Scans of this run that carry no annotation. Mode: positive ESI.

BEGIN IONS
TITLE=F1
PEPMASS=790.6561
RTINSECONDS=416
184.0724 50
605.5509 999
649.5182 158
747.4919 86
END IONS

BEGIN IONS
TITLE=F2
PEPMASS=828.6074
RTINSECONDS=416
184.0735 684
185.0765 45
225.1027 59
297.2604 41
315.2670 79
603.5383 244
604.5402 999
627.5431 86
628.5441 266
629.5467 321
643.5723 555
687.5967 905
727.5452 72
727.5811 46
768.5889 169
769.5601 276
770.6069 597
810.6326 66
810.6791 54
END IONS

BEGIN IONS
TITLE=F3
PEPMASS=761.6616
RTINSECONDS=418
184.0739 999
185.0766 146
620.5927 43
END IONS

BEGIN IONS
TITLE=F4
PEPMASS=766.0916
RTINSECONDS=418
361.2734 74
362.2774 110
363.2786 47
378.2772 175
379.2823 186
380.2829 73
387.2888 305
388.2921 498
389.2967 286
404.2955 63
405.3002 78
580.5420 41
581.5394 109
603.5368 43
624.5439 99
625.5301 999
723.4927 130
748.5584 52
766.0833 95
END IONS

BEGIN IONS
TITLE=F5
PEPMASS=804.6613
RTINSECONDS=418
184.0735 131
746.6067 999
804.6572 169
END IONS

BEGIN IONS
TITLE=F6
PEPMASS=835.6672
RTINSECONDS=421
184.0733 161
185.0767 9
494.3035 173
611.5426 20
651.5333 29
652.5397 8
734.5496 37
748.6069 16
762.6042 17
775.5362 14
776.5085 9
777.6498 36
835.6621 999
END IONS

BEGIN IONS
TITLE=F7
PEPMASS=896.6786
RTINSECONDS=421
184.0732 122
838.6345 999
896.6763 796
END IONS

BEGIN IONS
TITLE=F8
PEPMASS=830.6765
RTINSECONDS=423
184.0731 119
772.6210 999
830.6691 212
END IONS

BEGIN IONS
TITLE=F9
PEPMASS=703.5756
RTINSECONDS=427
184.0738 60
266.2835 51
279.2694 41
311.2586 85
312.2616 78
313.2748 193
314.2779 189
339.2904 888
340.2941 999
364.2620 480
365.2664 438
390.2768 104
391.2812 115
393.2950 43
462.2992 56
463.3022 85
561.5205 47
562.5282 604
685.5340 105
END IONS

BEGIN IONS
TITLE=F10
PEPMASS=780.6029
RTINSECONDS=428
184.0725 44
364.2617 99
365.2676 109
366.2639 48
386.2740 45
387.2812 59
388.2891 73
389.3058 347
390.2706 97
390.3063 651
391.3080 512
392.2842 140
415.3217 146
416.3226 343
417.3293 255
512.3142 41
513.3157 51
611.5436 151
637.5511 40
638.5709 68
639.5670 999
762.5787 61
END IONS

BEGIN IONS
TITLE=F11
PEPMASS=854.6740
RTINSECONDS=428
184.0735 126
655.5660 74
796.6239 999
854.6703 470
END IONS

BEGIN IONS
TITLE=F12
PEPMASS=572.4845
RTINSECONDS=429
298.2431 84
299.2520 143
300.2488 63
300.2689 188
301.2675 187
301.2842 63
312.2611 214
313.2744 171
314.2828 193
355.2849 285
355.3014 46
383.3047 237
383.3201 379
411.3467 355
425.3177 50
439.3613 76
537.4510 224
537.4852 999
555.4930 256
END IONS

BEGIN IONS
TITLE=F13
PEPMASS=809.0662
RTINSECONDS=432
184.0729 170
580.5284 41
624.4881 68
654.5575 91
667.5598 399
668.5215 61
668.5675 999
721.5441 59
750.5533 89
752.5615 162
806.9841 58
809.0781 228
END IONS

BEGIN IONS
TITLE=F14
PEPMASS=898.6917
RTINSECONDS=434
184.0731 107
811.6711 151
813.6838 7
840.6427 18
898.6904 999
END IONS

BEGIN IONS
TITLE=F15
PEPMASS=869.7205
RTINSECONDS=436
184.0733 131
684.6037 92
811.6703 999
869.7163 210
END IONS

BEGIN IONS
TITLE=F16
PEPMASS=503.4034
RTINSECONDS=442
71.0872 56
149.0226 999
189.1242 52
373.2874 83
391.2946 142
468.3720 41
END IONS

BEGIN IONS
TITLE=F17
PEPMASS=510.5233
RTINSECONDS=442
254.2823 304
272.2947 63
461.4346 18
492.5119 324
493.4903 104
510.5234 999
END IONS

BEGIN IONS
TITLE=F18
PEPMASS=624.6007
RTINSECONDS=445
59.0629 113
101.1074 7
264.2691 29
507.5398 5
525.5419 13
548.5464 30
575.5372 10
589.5074 27
607.5447 15
607.5909 6
624.6028 999
END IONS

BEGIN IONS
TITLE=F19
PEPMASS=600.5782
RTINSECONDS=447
311.2584 353
313.2745 87
327.3127 53
329.3277 511
565.5409 999
583.5515 69
600.5767 501
END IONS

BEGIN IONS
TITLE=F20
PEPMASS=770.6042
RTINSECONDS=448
184.0770 10
341.3060 8
565.5631 31
628.5436 9
629.5475 134
711.5312 189
735.5948 9
770.6031 999
END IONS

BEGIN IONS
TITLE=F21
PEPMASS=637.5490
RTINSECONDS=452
132.0877 15
190.1662 18
203.1750 15
204.1833 35
205.1875 23
239.2317 14
259.2575 11
270.2344 32
271.2351 22
272.2353 17
287.2413 16
288.2426 46
289.2416 39
313.2714 95
314.2748 195
315.2813 282
316.2836 103
361.2582 13
361.2690 17
362.2872 25
363.2723 87
364.2879 37
426.3234 16
602.5070 140
602.5399 34
619.5455 26
619.5885 64
619.5990 13
619.6166 24
620.5255 206
635.6696 18
637.5502 999
END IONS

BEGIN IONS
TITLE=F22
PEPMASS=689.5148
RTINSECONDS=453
184.0742 12
654.4837 23
654.5350 30
672.5286 15
689.5147 999
END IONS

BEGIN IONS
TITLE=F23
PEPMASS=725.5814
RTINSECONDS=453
361.2717 80
362.2681 88
365.2530 68
365.2810 45
495.2710 79
496.2740 51
497.2687 79
552.3387 74
553.3436 151
584.5159 180
608.4083 63
609.3845 204
609.4003 82
664.4420 96
665.4539 999
725.5790 113
END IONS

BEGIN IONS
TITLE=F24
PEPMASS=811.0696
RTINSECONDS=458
184.0728 666
626.5285 60
626.5790 191
627.5884 565
628.5912 444
630.6149 77
631.6183 107
648.6271 103
649.6321 158
652.5964 75
670.5903 54
750.5785 239
751.5822 890
752.5836 999
776.5898 182
787.6710 630
793.6978 51
END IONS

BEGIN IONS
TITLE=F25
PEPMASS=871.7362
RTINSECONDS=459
184.0730 156
813.6853 999
871.7404 160
END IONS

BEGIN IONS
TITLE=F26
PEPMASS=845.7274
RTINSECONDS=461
184.0734 169
787.6694 999
END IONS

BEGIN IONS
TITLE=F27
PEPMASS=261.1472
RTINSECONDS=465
54.9894 110
98.9749 999
99.9837 186
140.0012 132
141.0003 426
158.9945 211
160.0019 517
160.0412 47
226.1512 280
END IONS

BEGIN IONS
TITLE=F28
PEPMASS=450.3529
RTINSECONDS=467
59.0629 999
60.0612 49
60.0693 93
60.0851 114
149.0236 44
279.1628 99
367.1786 74
391.2822 122
420.3117 42
END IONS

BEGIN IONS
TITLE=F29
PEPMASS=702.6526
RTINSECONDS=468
59.0635 68
184.0713 68
279.2772 14
313.2784 56
339.2889 314
364.2590 110
551.5216 13
561.5320 99
598.5089 27
604.5251 34
667.4469 14
667.4957 29
667.5435 36
667.5985 43
684.5959 29
684.6432 15
685.5631 73
702.6535 999
END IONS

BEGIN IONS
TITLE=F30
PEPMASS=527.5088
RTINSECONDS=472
229.2120 44
285.2427 718
313.2747 263
509.4911 999
510.5039 48
END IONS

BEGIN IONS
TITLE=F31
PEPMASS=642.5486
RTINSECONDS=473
240.2692 63
385.2741 999
607.5561 69
625.5110 77
END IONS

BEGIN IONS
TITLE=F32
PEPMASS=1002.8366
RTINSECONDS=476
149.0228 143
167.0325 40
261.1470 43
279.1587 80
313.2718 206
339.2898 200
391.2840 999
577.5181 471
595.5317 82
612.5572 480
1002.8403 71
END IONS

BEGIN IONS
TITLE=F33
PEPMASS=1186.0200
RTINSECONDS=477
591.4951 363
617.5110 999
1186.0236 416
END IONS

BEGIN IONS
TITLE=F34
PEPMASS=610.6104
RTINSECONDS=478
59.0624 327
268.3079 113
280.3232 318
282.2745 62
311.2608 481
313.2739 120
326.3058 146
328.3272 152
337.2716 110
339.2893 518
354.3354 147
355.0693 52
495.4128 82
543.5170 129
557.5397 43
557.5802 65
561.5223 175
574.6296 55
575.5033 999
575.5524 99
577.5168 135
592.5313 90
592.5610 88
592.6237 740
593.5150 78
593.5419 73
593.5757 204
593.6037 109
END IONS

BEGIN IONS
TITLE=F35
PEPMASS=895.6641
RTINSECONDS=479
301.1411 211
617.5116 999
808.6194 93
895.6708 302
END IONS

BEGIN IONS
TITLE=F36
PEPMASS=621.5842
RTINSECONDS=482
262.2546 75
263.2562 64
265.2590 64
287.2387 51
288.2414 61
339.2907 808
361.2755 47
362.2769 67
586.5275 151
603.5449 999
604.5394 339
END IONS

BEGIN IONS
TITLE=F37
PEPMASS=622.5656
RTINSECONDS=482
262.2532 41
263.2567 47
339.2895 385
340.2912 454
586.5830 45
587.5291 100
604.5401 999
605.5446 259
605.6252 158
END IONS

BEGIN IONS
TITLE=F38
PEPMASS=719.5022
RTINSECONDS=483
184.0734 73
321.2099 747
377.2328 87
578.5237 411
604.5427 509
628.6028 138
646.6240 55
659.4924 999
END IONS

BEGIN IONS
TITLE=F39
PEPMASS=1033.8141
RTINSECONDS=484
413.2670 375
643.5283 999
1033.8079 601
END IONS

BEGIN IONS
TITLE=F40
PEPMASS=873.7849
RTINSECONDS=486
184.0734 158
815.7008 999
END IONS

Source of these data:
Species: Mus musculus
Sample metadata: treatment: adipocyte conditioned medium, palmitate + oleate; method: QTOF positive mode; genotype: RAGE knockout; material: macrophages
Data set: Metabolomics Workbench ST000684 - GNPS - Effect of fatty acids on macrophage (wild type versus knockout) lipid levels
MassIVE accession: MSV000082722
